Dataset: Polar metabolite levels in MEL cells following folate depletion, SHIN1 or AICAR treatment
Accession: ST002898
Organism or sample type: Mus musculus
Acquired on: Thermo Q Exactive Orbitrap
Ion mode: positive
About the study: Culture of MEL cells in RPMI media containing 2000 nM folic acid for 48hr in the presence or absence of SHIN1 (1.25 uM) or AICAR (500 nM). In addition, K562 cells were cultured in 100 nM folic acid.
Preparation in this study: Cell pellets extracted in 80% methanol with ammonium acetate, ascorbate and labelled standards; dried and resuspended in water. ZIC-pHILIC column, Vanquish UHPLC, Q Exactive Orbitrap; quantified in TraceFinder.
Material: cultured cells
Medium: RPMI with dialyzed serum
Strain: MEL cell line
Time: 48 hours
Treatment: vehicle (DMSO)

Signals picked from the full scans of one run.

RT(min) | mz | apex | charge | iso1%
1.97 | 84.732 | 4.4e5 | - | -
1.97 | 191.164 | 4.0e5 | - | -
1.97 | 756.588 | 4.0e5 | - | -
1.97 | 357.237 | 3.8e5 | - | -
1.97 | 288.253 | 3.6e5 | - | -
1.97 | 398.242 | 3.4e5 | - | -
1.97 | 496.303 | 3.3e5 | - | -
1.97 | 210.076 | 3.2e5 | - | -
1.97 | 87.287 | 3.1e5 | - | -
1.97 | 376.235 | 3.1e5 | - | -
1.97 | 357.356 | 3.0e5 | - | -
1.99 | 311.233 | 1.9e6 | 1 | 18
1.99 | 508.377 | 1.7e6 | - | -
1.99 | 284.222 | 1.2e6 | 1 | 6
1.99 | 283.165 | 9.0e5 | - | -
1.99 | 113.060 | 8.8e5 | - | -
1.99 | 288.290 | 8.1e5 | 1 | 8
1.99 | 237.160 | 7.9e5 | - | -
1.99 | 330.337 | 7.8e5 | - | -
1.99 | 105.055 | 7.7e5 | - | -
1.99 | 192.139 | 6.6e5 | - | -
1.99 | 255.159 | 6.0e5 | - | -
1.99 | 652.411 | 5.5e5 | - | -
1.99 | 438.298 | 4.7e5 | 1 | 14
1.99 | 266.124 | 4.4e5 | - | -
1.99 | 97.076 | 4.4e5 | - | -
1.99 | 267.207 | 3.8e5 | - | -
1.99 | 370.355 | 3.5e5 | - | -
2.00 | 283.202 | 1.7e6 | - | -
2.00 | 272.186 | 4.4e5 | - | -
2.00 | 544.340 | 4.4e5 | - | -
2.00 | 422.110 | 4.3e5 | - | -
2.02 | 161.045 | 1.7e6 | - | -
2.02 | 189.040 | 1.2e6 | - | -
2.02 | 73.029 | 1.1e6 | - | -
2.02 | 87.044 | 1.0e6 | - | -
2.02 | 217.107 | 7.8e5 | - | -
2.02 | 207.159 | 7.0e5 | - | -
2.04 | 186.076 | 1.7e6 | - | -
2.04 | 225.087 | 1.7e6 | - | -
